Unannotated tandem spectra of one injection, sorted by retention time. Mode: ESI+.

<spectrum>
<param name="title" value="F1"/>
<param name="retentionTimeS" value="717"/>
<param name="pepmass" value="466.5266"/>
<x>186.0950 197.9735 221.2228 226.9487 242.2883 265.9644 271.1651 271.3257 284.8162 332.1914 445.4456 463.2159 463.2773 463.7799 464.3104 464.5141 464.7767 466.5329</x>
<abundance>6 5 5 9 8 11 5 5 4 4 4 6 20 6 11 8 4 100</abundance>
</spectrum>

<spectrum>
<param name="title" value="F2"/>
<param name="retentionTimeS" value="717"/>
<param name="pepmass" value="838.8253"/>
<x>158.9648 173.0812 174.0828 226.9515 265.9677 282.1922 362.9256 388.9034 430.9120 498.9023 566.8864 634.8776 702.8645 771.4814 772.4865 806.2848 820.8027 821.2852</x>
<abundance>15 25 12 100 9 9 18 7 24 17 22 11 25 16 10 10 8 8</abundance>
</spectrum>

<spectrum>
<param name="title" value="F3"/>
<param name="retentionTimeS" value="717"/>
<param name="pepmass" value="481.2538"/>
<x>129.0537 135.0016 210.0417 226.9459 228.2492 252.8656 256.2570 325.0943 342.8425 380.0990 411.2101 412.3288 437.2338 441.2959 445.0760 477.0336 479.3016 481.2607</x>
<abundance>4 5 4 3 5 3 5 4 4 4 5 3 4 19 4 4 4 100</abundance>
</spectrum>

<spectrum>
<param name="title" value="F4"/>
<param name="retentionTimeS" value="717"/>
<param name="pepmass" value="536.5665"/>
<x>71.0424 133.1051 226.9486 265.9606 282.2871 284.2917 336.0514 401.9278 454.1919 474.1862 492.5461 493.5449 500.3065 507.2978 533.3416 533.5566 534.4131 534.5656</x>
<abundance>29 29 53 65 48 100 33 32 31 32 31 39 31 33 36 37 34 42</abundance>
</spectrum>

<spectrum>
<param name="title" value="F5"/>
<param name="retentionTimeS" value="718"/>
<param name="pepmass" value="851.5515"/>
<x>158.9643 216.9220 226.9562 235.1413 265.9597 327.2116 405.3453 530.8398 583.4220 648.4774 712.9071 715.4815 768.4951 780.5368 783.5213 820.7869 847.4730 849.4948</x>
<abundance>74 80 100 68 90 76 88 72 72 68 99 72 99 92 83 76 95 93</abundance>
</spectrum>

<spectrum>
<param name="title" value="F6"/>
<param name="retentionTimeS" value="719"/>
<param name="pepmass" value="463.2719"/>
<x>90.9746 127.1516 132.9904 135.0850 140.0807 158.9612 168.9999 226.2092 226.9533 227.9577 242.2797 275.1620 302.1387 327.1936 333.2216 393.2077 399.3267 461.3461</x>
<abundance>25 36 24 36 34 45 27 30 100 26 26 27 28 24 26 70 24 26</abundance>
</spectrum>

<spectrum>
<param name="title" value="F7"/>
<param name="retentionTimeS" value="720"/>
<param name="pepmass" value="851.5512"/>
<x>122.0958 226.9498 353.3474 362.9266 405.3503 428.2743 494.5582 497.0133 585.6210 598.4346 612.9332 637.4312 642.9253 648.4727 820.0482 820.8007 830.5402 831.5787</x>
<abundance>22 100 23 31 82 25 30 26 26 23 28 23 25 27 24 27 23 27</abundance>
</spectrum>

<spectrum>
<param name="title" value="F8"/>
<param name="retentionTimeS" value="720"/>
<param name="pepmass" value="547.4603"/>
<x>208.0993 256.2603 298.2970 333.9532 334.3462 372.1750 377.1481 378.1479 463.3403 477.1990 481.2615 483.2090 503.2322 545.2480 545.3592 545.4059 545.5230 545.5562</x>
<abundance>30 31 29 27 27 33 27 28 31 30 75 28 35 27 58 100 52 50</abundance>
</spectrum>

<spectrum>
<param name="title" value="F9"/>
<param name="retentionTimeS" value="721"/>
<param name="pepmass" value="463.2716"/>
<x>155.0712 158.9668 158.9994 226.9490 261.1164 265.9713 275.1642 277.1895 318.1699 393.2139 395.1891 404.1496 450.4628 452.7849 460.3047 461.2862 461.3760 461.4084</x>
<abundance>18 19 22 100 18 21 21 24 19 31 21 22 19 21 19 18 20 17</abundance>
</spectrum>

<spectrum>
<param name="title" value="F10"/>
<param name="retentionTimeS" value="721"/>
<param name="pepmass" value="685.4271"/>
<x>115.0786 130.9988 179.1454 215.1434 226.9529 263.1724 362.9227 514.7894 527.9913 563.3915 565.3821 586.7149 618.4825 618.5478 682.5949 683.4333 683.6353 685.4340</x>
<abundance>5 4 5 4 8 5 8 4 6 4 4 6 5 6 5 100 6 72</abundance>
</spectrum>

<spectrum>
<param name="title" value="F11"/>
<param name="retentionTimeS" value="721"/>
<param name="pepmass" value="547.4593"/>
<x>124.0854 137.9990 174.9401 226.9531 242.9310 256.2667 283.2800 324.3234 477.2295 481.2650 487.0493 496.5521 529.5016 544.5392 545.4188 545.4608 545.5342 547.4673</x>
<abundance>5 5 6 10 5 5 5 5 5 11 5 5 5 9 9 6 12 100</abundance>
</spectrum>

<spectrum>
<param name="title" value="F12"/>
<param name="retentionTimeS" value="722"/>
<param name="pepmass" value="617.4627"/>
<x>226.9523 228.9595 263.1950 303.2260 319.2244 320.2288 337.2354 338.2428 349.8878 494.5494 571.5463 613.3422 614.3478 614.4499 615.3491 615.4598 615.4878 615.5013</x>
<abundance>42 28 25 35 64 41 100 27 27 25 30 36 47 33 40 47 37 56</abundance>
</spectrum>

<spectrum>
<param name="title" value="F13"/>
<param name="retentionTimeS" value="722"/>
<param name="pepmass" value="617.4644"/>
<x>122.1003 155.1333 158.9637 201.9581 226.9498 319.2296 325.9960 337.2352 362.9308 430.9111 494.3726 551.3441 613.9441 614.3441 614.5903 615.3452 615.5730 617.4717</x>
<abundance>5 3 6 3 4 7 3 10 5 4 4 6 4 11 4 6 6 100</abundance>
</spectrum>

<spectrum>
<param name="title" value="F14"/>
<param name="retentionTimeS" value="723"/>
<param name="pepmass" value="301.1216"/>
<x>134.9995 140.9962 161.1070 172.1086 184.8916 188.9898 229.1012 259.9857 283.1724 299.1112 299.1365 299.1861 299.2138 299.3465 301.1259</x>
<abundance>7 7 11 7 8 8 7 6 9 8 6 12 7 6 100</abundance>
</spectrum>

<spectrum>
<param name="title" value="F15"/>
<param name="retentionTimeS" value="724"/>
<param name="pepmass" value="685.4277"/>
<x>101.0619 165.0976 226.9535 227.1022 243.1249 265.9801 302.2080 320.8833 352.8950 535.9100 541.2310 551.1151 613.3326 657.4756 663.4447 683.4313 683.5467 685.4351</x>
<abundance>7 6 7 7 9 8 8 7 7 7 7 6 9 8 8 100 9 60</abundance>
</spectrum>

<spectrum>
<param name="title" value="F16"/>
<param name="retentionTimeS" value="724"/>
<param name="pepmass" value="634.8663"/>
<x>158.9644 173.0263 214.1258 226.9518 252.8658 294.9395 315.1737 362.9250 363.9241 396.2345 430.9146 438.2877 459.2791 532.5793 569.3163 632.4367 632.4782 632.7301</x>
<abundance>53 8 11 100 10 20 10 84 12 9 52 10 9 9 9 9 14 9</abundance>
</spectrum>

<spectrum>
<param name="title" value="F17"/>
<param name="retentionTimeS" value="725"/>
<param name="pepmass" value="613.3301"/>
<x>171.0631 225.0254 235.1994 252.8785 283.3169 332.3295 379.9558 398.3013 482.2953 485.3685 489.3097 529.0302 540.3885 609.6924 610.3752 610.7011 611.3930 611.5430</x>
<abundance>83 67 62 81 71 77 83 62 83 72 64 67 77 62 96 64 100 97</abundance>
</spectrum>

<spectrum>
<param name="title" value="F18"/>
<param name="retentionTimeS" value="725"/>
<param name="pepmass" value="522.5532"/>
<x>156.0941 162.9996 216.9279 266.2780 270.2797 270.3101 284.2948 320.8632 376.3834 379.1647 388.8543 401.9330 445.3284 455.2448 494.2575 505.5470 520.5828 522.5570</x>
<abundance>10 10 12 9 9 12 15 10 9 12 11 9 12 10 10 11 56 100</abundance>
</spectrum>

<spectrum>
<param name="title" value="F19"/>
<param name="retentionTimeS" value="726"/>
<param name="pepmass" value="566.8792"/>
<x>99.1225 158.9627 159.9646 226.9507 240.2719 247.2072 256.2572 265.9640 294.9374 362.9248 379.3235 430.9166 520.5745 522.5582 536.5750 563.4714 564.6014 564.6362</x>
<abundance>21 35 23 100 22 20 22 23 28 96 22 80 18 47 21 23 33 35</abundance>
</spectrum>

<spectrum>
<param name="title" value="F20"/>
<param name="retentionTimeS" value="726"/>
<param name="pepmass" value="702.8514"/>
<x>158.9643 226.9511 228.9579 293.2074 294.9455 362.9272 409.2793 430.9150 498.9039 500.9213 566.8839 632.4362 634.8769 636.4098 653.4041 700.4142 700.7773 702.8459</x>
<abundance>74 100 14 11 21 18 11 75 34 16 44 12 14 14 11 11 23 11</abundance>
</spectrum>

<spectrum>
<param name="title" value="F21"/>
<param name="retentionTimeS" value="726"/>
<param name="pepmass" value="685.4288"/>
<x>129.9893 181.0819 200.0971 208.1309 226.9505 263.1724 303.0943 402.2433 430.9228 559.4415 614.3286 619.3855 627.8797 655.0178 680.9943 683.4310 683.6353 685.4324</x>
<abundance>7 5 5 5 5 8 5 5 6 6 6 7 6 5 6 100 7 43</abundance>
</spectrum>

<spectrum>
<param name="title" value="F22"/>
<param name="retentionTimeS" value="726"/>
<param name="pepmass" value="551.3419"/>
<x>122.0936 167.0726 170.0935 195.1044 281.9383 287.1524 309.2934 354.9918 430.9310 471.3691 481.2624 483.2666 503.2359 532.3449 548.3551 548.5792 549.3354 549.4666</x>
<abundance>38 44 34 34 39 34 35 38 56 39 100 37 85 36 55 36 45 54</abundance>
</spectrum>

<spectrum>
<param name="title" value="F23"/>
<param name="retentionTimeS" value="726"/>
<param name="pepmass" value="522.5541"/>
<x>182.8916 184.8861 188.1070 251.2069 252.2363 254.2880 270.3145 271.2931 281.1401 309.9658 336.3143 414.2753 427.4633 456.9406 481.5218 492.7805 520.5819 522.5618</x>
<abundance>8 12 11 10 8 8 8 8 8 12 9 9 11 10 8 9 43 100</abundance>
</spectrum>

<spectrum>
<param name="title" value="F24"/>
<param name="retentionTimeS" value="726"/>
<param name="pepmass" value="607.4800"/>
<x>226.9502 241.1999 265.9616 282.3130 293.2039 338.3372 353.4036 362.9180 401.9368 407.2163 469.9341 473.1355 520.5710 565.6140 567.4805 604.2818 605.4227 605.4863</x>
<abundance>51 24 53 29 42 32 26 37 64 26 38 25 28 27 32 28 100 41</abundance>
</spectrum>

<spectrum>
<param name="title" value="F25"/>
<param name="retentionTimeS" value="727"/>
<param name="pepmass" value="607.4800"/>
<x>100.1137 158.9618 200.9551 226.9499 265.9584 282.3188 333.9539 362.9255 401.9350 469.9274 474.9452 567.4620 573.8183 602.4899 603.4727 604.4323 605.4224 605.4747</x>
<abundance>25 22 20 50 17 21 16 14 45 55 15 20 13 16 26 13 100 37</abundance>
</spectrum>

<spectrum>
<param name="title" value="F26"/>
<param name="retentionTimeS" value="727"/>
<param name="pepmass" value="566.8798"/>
<x>90.9746 158.9623 226.9490 266.9604 268.0444 294.9406 362.9252 430.9152 464.5149 498.9012 511.5747 522.5511 523.5643 536.5704 564.4077 564.4536 564.6034 565.3534</x>
<abundance>30 30 100 12 12 28 97 61 17 21 17 34 13 17 13 15 28 30</abundance>
</spectrum>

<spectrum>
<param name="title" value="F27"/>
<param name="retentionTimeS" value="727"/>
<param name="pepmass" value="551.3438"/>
<x>172.1712 226.2508 243.9510 246.1069 254.2825 265.9639 268.2986 277.9688 284.2959 464.5086 481.2664 482.2654 534.4595 547.4579 548.5785 549.3504 549.4841 549.5748</x>
<abundance>33 30 30 32 55 30 31 30 32 34 100 45 33 53 60 47 60 33</abundance>
</spectrum>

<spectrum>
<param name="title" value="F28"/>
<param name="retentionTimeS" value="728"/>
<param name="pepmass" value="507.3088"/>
<x>111.0430 142.0569 226.9468 265.9630 280.2565 301.1695 304.9058 304.9753 362.2813 406.7265 433.2355 437.2322 441.3357 475.2749 504.3333 504.5133 505.2981 505.5144</x>
<abundance>31 34 58 34 33 33 34 34 47 39 33 88 31 31 34 100 46 63</abundance>
</spectrum>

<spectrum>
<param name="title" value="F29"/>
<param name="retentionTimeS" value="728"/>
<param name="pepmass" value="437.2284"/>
<x>129.9938 226.9485 301.1748 301.2121 302.1628 303.1773 304.8882 305.0168 320.8624 339.2075 367.1861 371.1615 414.2265 434.2629 434.2895 435.2162 435.2844 435.3755</x>
<abundance>50 46 67 67 42 42 44 50 43 42 42 44 47 43 42 83 100 63</abundance>
</spectrum>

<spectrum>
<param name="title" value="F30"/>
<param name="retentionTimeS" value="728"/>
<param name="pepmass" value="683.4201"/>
<x>158.9654 226.9533 229.1431 250.1511 314.2131 358.9777 425.1947 431.0011 431.2863 567.3712 585.3945 613.3419 632.1807 658.1591 670.1924 672.7298 680.4066 681.4255</x>
<abundance>96 55 56 54 54 68 55 55 92 55 67 75 56 54 67 56 100 55</abundance>
</spectrum>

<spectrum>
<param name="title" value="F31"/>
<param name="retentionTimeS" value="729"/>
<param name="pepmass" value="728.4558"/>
<x>130.0868 141.0576 216.1516 226.9517 270.9849 380.3358 430.9130 454.8326 644.5562 663.4836 665.4296 684.9647 685.4344 686.4383 687.4471 710.9685 719.6932 728.4644</x>
<abundance>13 13 11 20 15 12 19 14 14 12 13 16 74 48 23 13 14 100</abundance>
</spectrum>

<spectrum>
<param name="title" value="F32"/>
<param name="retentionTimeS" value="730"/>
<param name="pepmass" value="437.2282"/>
<x>124.0542 184.8887 189.1017 201.0537 226.2239 226.9534 243.0470 248.7427 252.8877 272.8884 294.2167 310.1093 315.1097 434.1386 434.2839 434.4322 435.2857 437.2344</x>
<abundance>3 2 2 3 2 5 3 2 2 3 2 2 2 2 6 2 2 100</abundance>
</spectrum>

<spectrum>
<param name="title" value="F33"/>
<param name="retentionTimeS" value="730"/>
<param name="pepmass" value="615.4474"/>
<x>192.1161 226.9528 243.9384 281.2433 303.1884 335.2206 352.9021 498.8961 553.3735 583.3687 585.4616 590.0311 612.3527 612.5583 612.8835 613.3384 613.4805 615.4546</x>
<abundance>6 11 6 7 10 26 6 7 6 7 6 9 9 12 6 57 19 100</abundance>
</spectrum>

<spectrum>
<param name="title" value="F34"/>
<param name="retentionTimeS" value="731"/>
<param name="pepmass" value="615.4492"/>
<x>94.0679 122.1003 153.9506 226.9465 232.1539 255.2344 263.0821 303.1955 335.2192 336.2188 342.9976 441.7697 549.4763 565.8273 612.3818 612.4974 613.3386 613.4461</x>
<abundance>11 8 7 7 7 7 8 12 42 16 7 7 8 7 8 8 100 20</abundance>
</spectrum>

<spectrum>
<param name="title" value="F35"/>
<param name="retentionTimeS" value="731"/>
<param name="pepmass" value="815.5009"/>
<x>226.9493 301.2123 441.3055 490.3317 511.3363 664.3986 671.9562 677.9232 783.7720 786.6880 795.7911 798.5616 800.2779 811.4577 811.7427 813.2178 813.7173 815.5122</x>
<abundance>16 12 8 8 8 8 8 8 9 7 8 7 7 9 8 8 10 100</abundance>
</spectrum>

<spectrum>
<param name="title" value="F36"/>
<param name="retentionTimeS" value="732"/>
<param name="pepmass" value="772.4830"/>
<x>226.9513 265.9632 362.9293 430.9146 498.9058 499.9075 566.8911 634.8777 702.8672 721.7188 758.2590 758.5049 759.2485 760.4939 769.5137 770.6026 770.8487 772.4924</x>
<abundance>100 14 17 59 47 18 31 31 16 12 18 21 21 13 18 12 25 68</abundance>
</spectrum>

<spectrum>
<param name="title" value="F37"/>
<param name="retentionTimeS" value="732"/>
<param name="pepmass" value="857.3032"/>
<x>167.1524 217.1127 226.9521 242.9250 317.2136 362.9277 387.9192 430.9163 441.2968 466.5225 494.5599 555.3658 566.8812 820.0316 853.6013 854.6019 855.6780 857.3125</x>
<abundance>29 27 100 25 26 43 33 51 27 26 31 28 26 29 31 27 34 37</abundance>
</spectrum>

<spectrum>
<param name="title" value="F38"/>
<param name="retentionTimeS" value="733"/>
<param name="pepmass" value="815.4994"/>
<x>129.9872 226.9483 257.1726 291.2139 395.2489 504.3442 508.9470 708.4668 744.5247 773.4861 777.8763 783.5097 783.7827 795.2808 800.4980 812.5827 812.7604 815.5112</x>
<abundance>9 20 9 8 9 9 8 8 8 8 9 9 11 11 9 10 8 100</abundance>
</spectrum>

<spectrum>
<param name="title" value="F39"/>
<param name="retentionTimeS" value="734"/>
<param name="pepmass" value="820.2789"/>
<x>270.1569 362.9303 430.9100 495.5742 498.8936 509.6680 534.4551 581.7073 758.7386 760.4061 783.5182 783.7814 784.0178 811.3532 816.5131 816.5975 817.5192 818.5380</x>
<abundance>28 33 58 28 27 27 28 28 29 33 37 50 31 27 100 41 37 30</abundance>
</spectrum>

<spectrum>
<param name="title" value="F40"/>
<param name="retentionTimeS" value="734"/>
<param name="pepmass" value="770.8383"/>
<x>76.0323 158.9622 175.1245 214.8021 219.9578 226.9523 235.1334 265.9615 362.9294 498.8968 499.8972 566.8820 634.8826 702.8713 758.5020 768.8011 769.0417 770.8478</x>
<abundance>10 22 9 10 10 100 16 21 21 36 12 18 35 33 10 10 10 11</abundance>
</spectrum>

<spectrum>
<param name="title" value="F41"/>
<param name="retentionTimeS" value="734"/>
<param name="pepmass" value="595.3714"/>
<x>226.9515 254.2929 256.2637 258.2748 296.3337 326.9094 362.9266 394.2127 411.2791 425.2115 492.5492 517.2401 525.2842 538.4795 558.5617 592.4980 592.6441 593.3386</x>
<abundance>69 40 34 32 30 31 29 43 37 34 48 31 100 29 33 34 35 41</abundance>
</spectrum>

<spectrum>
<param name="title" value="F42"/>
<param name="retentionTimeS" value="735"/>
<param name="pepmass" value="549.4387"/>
<x>173.0787 201.1133 214.1346 216.0816 228.9506 254.2826 256.2617 267.3021 282.3201 298.2731 353.1830 421.4518 464.5203 481.2656 481.3342 546.4493 547.4434 549.4468</x>
<abundance>20 24 20 21 19 23 31 20 33 24 22 19 30 84 19 24 31 100</abundance>
</spectrum>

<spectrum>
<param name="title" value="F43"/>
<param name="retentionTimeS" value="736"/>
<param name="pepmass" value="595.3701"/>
<x>134.1105 147.9960 158.9661 189.0845 217.0715 226.9502 282.3060 304.9683 319.2252 325.0263 430.9053 492.5409 494.5555 523.5645 525.2919 526.2822 557.5629 593.5981</x>
<abundance>43 43 55 53 47 73 54 47 72 42 50 55 43 46 100 51 58 46</abundance>
</spectrum>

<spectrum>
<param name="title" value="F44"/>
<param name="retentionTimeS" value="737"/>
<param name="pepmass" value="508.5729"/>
<x>88.8628 158.9643 171.0657 200.9495 226.9509 243.1341 267.2629 282.3194 296.3374 333.9532 425.1785 437.2229 441.2970 492.5444 505.5100 506.5678 506.8275 508.5786</x>
<abundance>9 9 9 9 17 10 10 10 10 11 9 9 11 11 10 15 11 100</abundance>
</spectrum>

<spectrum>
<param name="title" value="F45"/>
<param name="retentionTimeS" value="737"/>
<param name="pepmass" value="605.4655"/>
<x>108.0496 158.9643 226.9534 265.9617 282.3205 294.9446 333.9522 362.9196 401.9345 430.9198 469.9274 521.5718 602.3555 602.4850 603.3874 603.4229 603.4733 605.4743</x>
<abundance>3 3 10 4 3 3 4 3 12 3 9 4 4 5 5 6 5 100</abundance>
</spectrum>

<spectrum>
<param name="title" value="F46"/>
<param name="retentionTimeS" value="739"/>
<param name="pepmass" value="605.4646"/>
<x>129.9916 197.9739 226.9472 265.9633 282.3165 294.9413 319.2146 401.9397 402.9383 430.9105 469.9258 500.9259 520.5769 602.4828 603.4019 603.4448 603.4954 605.4733</x>
<abundance>9 5 7 6 10 6 6 16 7 7 7 6 6 13 9 6 7 100</abundance>
</spectrum>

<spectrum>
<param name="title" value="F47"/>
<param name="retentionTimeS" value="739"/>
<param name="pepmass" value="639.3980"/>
<x>122.1003 172.0773 197.9756 226.9556 255.2387 265.2008 265.9695 301.1784 349.2292 362.9197 375.1868 520.3271 569.3139 573.4608 599.3895 636.6403 637.4918 637.5589</x>
<abundance>26 27 26 55 27 27 43 24 26 26 25 26 100 28 25 29 34 25</abundance>
</spectrum>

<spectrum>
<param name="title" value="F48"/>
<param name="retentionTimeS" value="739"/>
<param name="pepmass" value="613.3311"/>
<x>158.9568 165.0235 169.0025 206.8780 226.9508 282.0420 283.3094 341.0246 355.0631 474.9236 478.5435 492.7851 496.5167 525.1507 529.0073 572.5890 611.4258 611.4977</x>
<abundance>37 57 37 41 100 45 38 46 44 41 38 49 41 43 44 40 44 67</abundance>
</spectrum>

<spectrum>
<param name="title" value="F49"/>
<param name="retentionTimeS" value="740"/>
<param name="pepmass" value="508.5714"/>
<x>226.9473 243.1196 257.3094 265.9647 270.3180 278.8154 304.9733 315.1062 395.1018 438.2476 439.2432 463.5071 469.3271 505.3292 505.5004 506.3119 506.3881 506.5569</x>
<abundance>83 65 65 64 67 90 74 83 67 99 65 67 97 83 100 92 82 68</abundance>
</spectrum>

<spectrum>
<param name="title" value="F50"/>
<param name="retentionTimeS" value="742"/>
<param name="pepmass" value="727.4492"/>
<x>122.0979 132.9903 181.0710 226.9529 283.1289 423.2649 457.2848 471.2044 569.8767 592.7994 612.9128 685.4335 686.4365 695.4407 710.4628 711.2545 711.7005 725.4180</x>
<abundance>26 30 27 91 28 30 30 26 27 30 26 100 33 35 29 40 26 28</abundance>
</spectrum>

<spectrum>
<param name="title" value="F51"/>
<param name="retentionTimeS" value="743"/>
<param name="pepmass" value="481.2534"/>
<x>146.0773 226.9550 232.1294 241.2786 268.2984 277.9686 279.3308 331.9012 342.2641 345.0054 356.2977 370.3326 441.3003 446.2693 448.2729 478.5408 479.1572 479.2612</x>
<abundance>86 55 57 55 58 53 54 64 57 52 60 100 94 55 66 51 51 67</abundance>
</spectrum>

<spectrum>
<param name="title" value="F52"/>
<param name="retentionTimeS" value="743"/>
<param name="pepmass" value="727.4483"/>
<x>158.9630 216.9277 259.1709 430.9067 563.6136 657.3474 685.4338 686.4388 687.4262 690.2703 695.9608 710.4590 710.9896 711.7168 714.7094 715.4598 723.4778 727.4586</x>
<abundance>7 13 7 10 7 8 28 12 11 7 7 14 7 8 7 7 10 100</abundance>
</spectrum>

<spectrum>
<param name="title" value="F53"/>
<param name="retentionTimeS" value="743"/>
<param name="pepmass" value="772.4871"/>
<x>158.9650 209.1139 226.9506 339.1350 362.9239 430.9109 498.9031 499.8881 566.8914 567.8856 634.8764 635.8751 703.8748 723.4729 763.9879 769.4597 769.7089 772.4895</x>
<abundance>21 11 100 11 29 27 47 10 38 15 36 13 10 12 10 11 12 77</abundance>
</spectrum>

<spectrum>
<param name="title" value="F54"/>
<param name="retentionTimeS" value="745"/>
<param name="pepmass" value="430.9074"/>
<x>133.0869 141.9218 148.1123 158.9649 159.9647 217.0980 226.9520 227.9543 228.9569 293.9304 309.9975 362.9276 397.2296 428.2539 428.7304 429.1651 429.2780 429.3146</x>
<abundance>4 5 4 13 5 5 100 6 4 6 4 4 5 4 5 8 9 15</abundance>
</spectrum>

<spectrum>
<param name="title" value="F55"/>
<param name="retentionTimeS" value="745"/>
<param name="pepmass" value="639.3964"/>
<x>133.0938 139.0814 158.9608 206.0516 214.1520 226.9506 333.9647 362.9320 363.9160 435.1101 447.8984 451.7904 566.8977 569.3111 570.3243 636.7131 637.3941 637.4703</x>
<abundance>31 41 31 34 29 52 31 49 48 31 32 31 38 100 41 33 36 31</abundance>
</spectrum>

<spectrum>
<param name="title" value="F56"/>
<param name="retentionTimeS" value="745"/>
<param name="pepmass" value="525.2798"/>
<x>252.8753 253.8860 270.2766 282.3175 292.2438 298.3521 320.8668 353.1830 459.2454 466.5378 492.5544 513.9816 518.3315 522.3474 522.5604 523.3598 523.5671 525.2861</x>
<abundance>12 9 12 11 8 10 15 8 8 12 14 9 9 12 63 12 34 100</abundance>
</spectrum>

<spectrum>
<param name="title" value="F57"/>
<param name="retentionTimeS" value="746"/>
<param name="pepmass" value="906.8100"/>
<x>226.9518 227.9571 271.8279 309.2761 323.1598 362.9296 430.9193 494.5565 498.8978 533.3652 566.8860 634.8749 676.3956 702.8585 770.8476 903.5664 904.5627 904.6586</x>
<abundance>100 10 9 10 10 54 17 9 24 9 15 20 8 19 13 20 20 11</abundance>
</spectrum>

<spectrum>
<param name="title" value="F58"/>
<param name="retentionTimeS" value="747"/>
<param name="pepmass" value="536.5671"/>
<x>226.9515 264.2779 265.9615 266.9637 282.2660 284.2919 285.2990 333.9551 401.9307 430.9146 450.2180 453.7864 520.5520 533.3755 534.3285 534.3571 534.5618 534.8655</x>
<abundance>68 16 100 21 17 75 24 21 28 19 17 26 19 22 18 24 37 17</abundance>
</spectrum>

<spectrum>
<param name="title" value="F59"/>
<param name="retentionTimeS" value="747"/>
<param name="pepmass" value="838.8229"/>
<x>158.9633 226.9520 227.9551 362.9207 430.9107 431.9150 473.8399 498.9039 566.8918 567.8878 634.8818 702.8668 703.8788 770.8409 771.4852 820.3050 820.5502 820.7936</x>
<abundance>19 100 10 20 23 9 10 8 45 12 23 22 10 13 12 9 12 8</abundance>
</spectrum>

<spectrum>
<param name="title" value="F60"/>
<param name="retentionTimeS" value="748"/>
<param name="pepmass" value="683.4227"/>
<x>141.0884 215.1259 226.9479 243.1714 331.1876 388.8488 412.2483 505.8603 512.3404 593.4014 613.3315 618.4208 619.3774 648.9218 651.4216 681.3165 681.4130 683.4302</x>
<abundance>8 7 12 10 7 7 8 8 9 7 21 9 7 8 9 11 10 100</abundance>
</spectrum>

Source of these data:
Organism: Cyanobacteria
Mass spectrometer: maXis
Preparation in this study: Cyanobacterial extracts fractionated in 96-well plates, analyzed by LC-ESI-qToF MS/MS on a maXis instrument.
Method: LC-ESI-qToF MS/MS, maXis
Project: Cyanobacteria
